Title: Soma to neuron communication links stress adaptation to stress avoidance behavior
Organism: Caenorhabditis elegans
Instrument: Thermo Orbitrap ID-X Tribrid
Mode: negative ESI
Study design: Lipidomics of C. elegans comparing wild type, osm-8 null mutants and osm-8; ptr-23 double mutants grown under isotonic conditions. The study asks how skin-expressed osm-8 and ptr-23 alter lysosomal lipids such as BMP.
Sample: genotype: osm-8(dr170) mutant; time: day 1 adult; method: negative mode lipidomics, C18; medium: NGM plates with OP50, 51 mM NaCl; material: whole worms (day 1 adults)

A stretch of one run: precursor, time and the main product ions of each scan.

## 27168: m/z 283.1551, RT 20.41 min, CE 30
strong (>30%): 283.2643

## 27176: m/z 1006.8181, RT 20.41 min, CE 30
strong (>30%): 115.1687 128.3682 279.2336 509.2912

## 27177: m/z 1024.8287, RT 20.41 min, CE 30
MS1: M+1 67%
strong (>30%): 267.2336 281.2484 283.2647 295.2637 1024.8406
medium (5-30%): 134.8595 140.0320 144.1029 211.0193 253.2171 282.2530 309.2794 311.2959 317.3068

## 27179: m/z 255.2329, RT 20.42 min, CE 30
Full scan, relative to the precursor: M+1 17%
strong (>30%): 255.2328
weak (<5%): 173.0454

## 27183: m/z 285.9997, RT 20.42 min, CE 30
strong (>30%): 59.0138
medium (5-30%): 137.9318

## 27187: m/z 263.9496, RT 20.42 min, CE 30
strong (>30%): 57.2697 57.7703 62.9577 63.5790 69.3146 78.5041 94.5894 180.3431 182.2856

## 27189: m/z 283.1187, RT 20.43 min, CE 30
strong (>30%): 283.2643
weak (<5%): 282.2522 283.1988 283.3471

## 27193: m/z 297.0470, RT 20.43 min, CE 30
strong (>30%): 121.0292 215.0927 297.0458

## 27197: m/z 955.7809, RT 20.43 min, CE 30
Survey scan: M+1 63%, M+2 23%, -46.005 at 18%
strong (>30%): 255.2327
medium (5-30%): 139.8394 187.2747 282.5234 365.8789

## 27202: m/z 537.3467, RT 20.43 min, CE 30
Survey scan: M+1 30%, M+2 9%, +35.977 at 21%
strong (>30%): 59.0140 260.1618 317.1378 360.8676 364.4323 477.3267

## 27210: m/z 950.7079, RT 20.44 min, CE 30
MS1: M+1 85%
strong (>30%): 248.0600 270.0996 512.2552 789.6625

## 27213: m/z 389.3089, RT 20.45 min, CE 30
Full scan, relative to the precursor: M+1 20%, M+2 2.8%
strong (>30%): 59.0139
weak (<5%): 369.2825

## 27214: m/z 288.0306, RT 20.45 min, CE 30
strong (>30%): 59.0138
medium (5-30%): 203.9727 227.9729
weak (<5%): 185.9632 228.9805

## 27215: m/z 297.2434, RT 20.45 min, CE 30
strong (>30%): 297.2443
medium (5-30%): 121.0303

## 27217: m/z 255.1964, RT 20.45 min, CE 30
strong (>30%): 255.1999
medium (5-30%): 173.0463

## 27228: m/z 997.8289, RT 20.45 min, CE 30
strong (>30%): 281.2486 282.2520 997.8369
medium (5-30%): 733.5959
weak (<5%): 110.8717 283.2557 715.5933 732.5882

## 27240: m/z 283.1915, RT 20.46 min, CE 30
strong (>30%): 283.2643
weak (<5%): 283.1988 283.3467

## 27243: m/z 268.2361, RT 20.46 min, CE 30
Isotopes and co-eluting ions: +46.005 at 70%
strong (>30%): 129.1721 268.2375
medium (5-30%): 51.2685 69.2109 163.0315

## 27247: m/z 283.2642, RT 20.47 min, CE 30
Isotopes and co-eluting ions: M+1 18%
strong (>30%): 283.2643
weak (<5%): 283.1976 283.3293 283.3463

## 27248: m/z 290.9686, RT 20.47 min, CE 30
strong (>30%): 61.9882
medium (5-30%): 59.0137
weak (<5%): 67.0985 127.0018 133.9004 184.9545 195.9647

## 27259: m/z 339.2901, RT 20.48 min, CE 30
strong (>30%): 339.2882
medium (5-30%): 55.9019 75.4444 86.5293 86.6525 148.7862 177.6146 287.7344

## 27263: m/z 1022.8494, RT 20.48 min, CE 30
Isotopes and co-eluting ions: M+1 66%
strong (>30%): 281.2489 1022.8533
medium (5-30%): 282.2549 294.7491 295.2642 307.2651 308.2645 311.7104 830.7493

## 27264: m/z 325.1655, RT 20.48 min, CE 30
strong (>30%): 118.9834 247.8090

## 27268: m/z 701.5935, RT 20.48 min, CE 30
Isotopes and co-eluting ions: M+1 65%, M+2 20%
strong (>30%): 641.5781
medium (5-30%): 273.9245 427.9401 440.6752

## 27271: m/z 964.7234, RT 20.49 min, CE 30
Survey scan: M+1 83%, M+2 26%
strong (>30%): 142.2964 209.1702 255.5105 272.5367

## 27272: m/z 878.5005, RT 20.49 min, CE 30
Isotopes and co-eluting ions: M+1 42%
strong (>30%): 157.1992 162.9602 210.8366 212.2560 221.9047 252.8685 324.7302 362.7892 381.8654 421.0732 479.8175 699.2202 760.3533 776.0745

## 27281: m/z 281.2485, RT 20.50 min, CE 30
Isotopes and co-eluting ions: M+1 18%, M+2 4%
strong (>30%): 281.2486
weak (<5%): 121.0290

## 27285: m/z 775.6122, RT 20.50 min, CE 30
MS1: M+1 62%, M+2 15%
strong (>30%): 715.5935
medium (5-30%): 691.0577 716.5951
weak (<5%): 184.7950 405.2885

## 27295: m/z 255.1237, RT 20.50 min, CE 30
strong (>30%): 255.2327
medium (5-30%): 255.1992
weak (<5%): 255.1624

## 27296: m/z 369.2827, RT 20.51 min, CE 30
strong (>30%): 369.2845
medium (5-30%): 51.1637 59.0139 90.4525 99.0086

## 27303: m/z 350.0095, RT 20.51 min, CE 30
strong (>30%): 59.0139 61.9883 121.0296
medium (5-30%): 125.0759

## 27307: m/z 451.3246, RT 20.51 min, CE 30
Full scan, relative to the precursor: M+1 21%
strong (>30%): 121.0296
medium (5-30%): 59.0139 61.9883 89.9669 128.9247 156.1176 231.7826

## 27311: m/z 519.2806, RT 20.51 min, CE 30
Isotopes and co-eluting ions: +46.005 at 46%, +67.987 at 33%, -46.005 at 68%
strong (>30%): 59.0139 92.0451 112.9860 137.0426 216.2692 443.5144

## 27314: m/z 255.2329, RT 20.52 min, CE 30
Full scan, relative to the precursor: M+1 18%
strong (>30%): 255.2328
weak (<5%): 173.0460

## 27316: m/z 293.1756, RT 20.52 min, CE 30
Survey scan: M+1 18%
strong (>30%): 193.1599 249.1850 293.1779
medium (5-30%): 61.9881

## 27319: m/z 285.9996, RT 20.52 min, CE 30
strong (>30%): 59.0138
medium (5-30%): 51.9093 65.9681 70.9049 183.8815 197.0395

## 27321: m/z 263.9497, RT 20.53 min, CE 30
strong (>30%): 50.0034 70.7120 95.0500 140.7767 178.5217

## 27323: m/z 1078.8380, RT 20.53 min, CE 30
strong (>30%): 281.2484 996.8357
medium (5-30%): 120.5402 202.5526 943.6057

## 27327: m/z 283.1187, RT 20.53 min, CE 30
strong (>30%): 283.2642
weak (<5%): 282.2528 283.1986 283.3471

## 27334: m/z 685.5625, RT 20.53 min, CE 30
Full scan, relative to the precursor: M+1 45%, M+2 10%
strong (>30%): 88.0054 101.1922 216.3443 218.8689 295.2344

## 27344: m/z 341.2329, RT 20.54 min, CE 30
strong (>30%): 112.9856
medium (5-30%): 65.6350 68.9956 182.5387 239.0447

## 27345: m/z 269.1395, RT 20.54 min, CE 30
strong (>30%): 139.9748

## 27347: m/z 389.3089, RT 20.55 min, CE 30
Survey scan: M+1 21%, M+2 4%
strong (>30%): 59.0139

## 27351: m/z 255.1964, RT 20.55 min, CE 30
strong (>30%): 255.1998
medium (5-30%): 173.0459

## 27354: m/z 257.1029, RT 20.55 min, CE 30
strong (>30%): 59.0137 257.1058

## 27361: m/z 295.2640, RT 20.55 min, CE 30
strong (>30%): 295.2651
medium (5-30%): 70.7001

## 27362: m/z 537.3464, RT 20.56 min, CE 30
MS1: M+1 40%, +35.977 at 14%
strong (>30%): 59.0140 160.9797 477.3236

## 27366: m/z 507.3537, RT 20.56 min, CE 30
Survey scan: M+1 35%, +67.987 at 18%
strong (>30%): 59.0139
medium (5-30%): 57.9796 447.3261 449.6520

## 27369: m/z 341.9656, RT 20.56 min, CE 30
strong (>30%): 112.9854
medium (5-30%): 59.0140 68.9958 94.0746 300.3043

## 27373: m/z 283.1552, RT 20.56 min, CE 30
strong (>30%): 283.2643
weak (<5%): 283.3467

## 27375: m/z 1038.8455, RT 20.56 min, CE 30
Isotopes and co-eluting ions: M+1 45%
strong (>30%): 267.2325 281.2488 295.2654 1038.8507
medium (5-30%): 475.7283 488.8148

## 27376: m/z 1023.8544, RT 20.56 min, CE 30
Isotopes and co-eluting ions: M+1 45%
strong (>30%): 281.2501 295.2649 1023.8620
medium (5-30%): 228.7550 282.2529 307.2669

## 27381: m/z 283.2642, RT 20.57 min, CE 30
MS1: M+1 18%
strong (>30%): 283.2643
weak (<5%): 283.1981 283.3282 283.3471

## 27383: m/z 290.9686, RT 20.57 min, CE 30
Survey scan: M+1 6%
strong (>30%): 61.9883
medium (5-30%): 59.0139
weak (<5%): 64.2900 100.2380 127.0017 230.4621 232.5938

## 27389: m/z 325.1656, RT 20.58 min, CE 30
strong (>30%): 325.1687
medium (5-30%): 190.8225 210.7741

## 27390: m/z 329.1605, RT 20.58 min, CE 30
strong (>30%): 59.0139 67.9888 87.0088 134.1429 329.1646

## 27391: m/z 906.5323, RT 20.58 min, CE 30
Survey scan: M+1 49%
strong (>30%): 96.0359 151.6765 159.6614 241.2180

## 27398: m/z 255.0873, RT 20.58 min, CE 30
strong (>30%): 173.0450

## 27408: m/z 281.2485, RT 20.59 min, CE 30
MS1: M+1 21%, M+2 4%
strong (>30%): 281.2486
weak (<5%): 281.1412 281.1830 281.3307

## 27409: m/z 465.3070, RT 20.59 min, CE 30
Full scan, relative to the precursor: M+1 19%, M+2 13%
strong (>30%): 59.0138 405.2850
medium (5-30%): 61.9885 133.3577
weak (<5%): 90.3072 111.5694

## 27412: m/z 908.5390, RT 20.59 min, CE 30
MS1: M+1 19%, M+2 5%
strong (>30%): 216.0401 429.7761

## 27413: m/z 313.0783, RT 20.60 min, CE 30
strong (>30%): 91.0219
medium (5-30%): 59.0139 74.9908

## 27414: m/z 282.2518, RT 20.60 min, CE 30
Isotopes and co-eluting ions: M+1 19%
strong (>30%): 282.2519
medium (5-30%): 66.9817 67.6469 88.2941 94.7074 177.5115 188.8827

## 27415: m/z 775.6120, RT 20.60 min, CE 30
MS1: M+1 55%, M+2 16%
strong (>30%): 715.5932
medium (5-30%): 185.9329 716.5916
weak (<5%): 139.8409

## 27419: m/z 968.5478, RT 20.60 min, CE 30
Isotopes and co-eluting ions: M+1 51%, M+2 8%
strong (>30%): 121.0296
medium (5-30%): 215.0182 221.8565 341.3825

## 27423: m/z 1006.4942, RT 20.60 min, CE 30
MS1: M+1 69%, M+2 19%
strong (>30%): 158.9754 175.0028 176.9025 321.9538 524.3607

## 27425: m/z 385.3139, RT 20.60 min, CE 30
strong (>30%): 59.0136 228.8036 369.2829 385.3112
medium (5-30%): 52.9248

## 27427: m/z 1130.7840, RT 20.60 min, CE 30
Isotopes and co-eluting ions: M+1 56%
strong (>30%): 283.2645
medium (5-30%): 119.6466 147.5441 230.2315 349.3053

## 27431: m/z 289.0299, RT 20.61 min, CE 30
strong (>30%): 59.0138
medium (5-30%): 60.0172 204.9749 228.9746
weak (<5%): 59.8947 61.9885 87.0087 121.0292 141.0374 186.9641 203.9732 206.9328

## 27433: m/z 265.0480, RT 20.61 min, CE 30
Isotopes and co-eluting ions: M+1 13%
strong (>30%): 121.0295
medium (5-30%): 66.2682 123.9993

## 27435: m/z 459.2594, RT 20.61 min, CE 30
strong (>30%): 59.0140 119.9220 222.1749 392.1654 454.9759

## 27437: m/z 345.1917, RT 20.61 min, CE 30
strong (>30%): 59.0138 87.0088
medium (5-30%): 113.0609 155.1034

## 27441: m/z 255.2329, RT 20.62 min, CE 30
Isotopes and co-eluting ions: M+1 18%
strong (>30%): 255.2328
weak (<5%): 255.1614 255.1996 255.2871 255.3035

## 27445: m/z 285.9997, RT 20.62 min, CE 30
strong (>30%): 59.0139
medium (5-30%): 201.9808 225.9799

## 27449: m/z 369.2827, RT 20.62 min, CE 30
strong (>30%): 369.2847
medium (5-30%): 51.2914 59.0139 68.7083 99.0087

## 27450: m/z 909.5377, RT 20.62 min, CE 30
strong (>30%): 148.9592 232.6486 263.6530 276.0546 547.4662

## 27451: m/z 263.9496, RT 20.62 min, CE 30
strong (>30%): 190.3417 203.9213

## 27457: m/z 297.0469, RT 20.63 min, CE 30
strong (>30%): 99.0600 120.9633 121.0298 250.0831 297.0483

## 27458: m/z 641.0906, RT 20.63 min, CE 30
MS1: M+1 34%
strong (>30%): 248.2593 263.8817 543.0518 604.2159

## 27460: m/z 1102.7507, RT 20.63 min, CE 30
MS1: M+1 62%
strong (>30%): 139.6981 145.6993 166.8172

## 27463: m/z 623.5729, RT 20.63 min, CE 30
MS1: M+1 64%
strong (>30%): 76.9857 132.9847 318.3818 563.5503 612.7410

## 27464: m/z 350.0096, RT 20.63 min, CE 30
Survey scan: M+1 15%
strong (>30%): 59.0138 121.0298
medium (5-30%): 61.9883 180.8288

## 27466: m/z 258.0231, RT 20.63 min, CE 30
strong (>30%): 92.9177 121.0300 173.0459 211.1647

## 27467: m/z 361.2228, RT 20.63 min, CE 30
strong (>30%): 59.0139 118.0567 249.7404
medium (5-30%): 87.1054

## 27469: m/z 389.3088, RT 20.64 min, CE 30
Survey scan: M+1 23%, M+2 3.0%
strong (>30%): 59.0139

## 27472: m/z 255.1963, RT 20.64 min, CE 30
strong (>30%): 255.2328
weak (<5%): 255.1998

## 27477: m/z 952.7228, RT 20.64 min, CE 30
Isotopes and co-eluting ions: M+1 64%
strong (>30%): 229.0772 395.9447 448.8761

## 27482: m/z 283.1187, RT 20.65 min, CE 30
strong (>30%): 283.2642
weak (<5%): 282.2532 283.1558 283.1987 283.3272 283.3466

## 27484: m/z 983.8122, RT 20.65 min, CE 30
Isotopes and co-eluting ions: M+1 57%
strong (>30%): 255.2329 283.2636
medium (5-30%): 153.9715 160.9285 314.0635

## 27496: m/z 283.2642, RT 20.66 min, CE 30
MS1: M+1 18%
strong (>30%): 283.2642
weak (<5%): 283.1839 283.1987 283.3467

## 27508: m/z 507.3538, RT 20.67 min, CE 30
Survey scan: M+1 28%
strong (>30%): 59.0138 61.9884 348.7742 460.8676
medium (5-30%): 73.0836 131.0551 405.2798
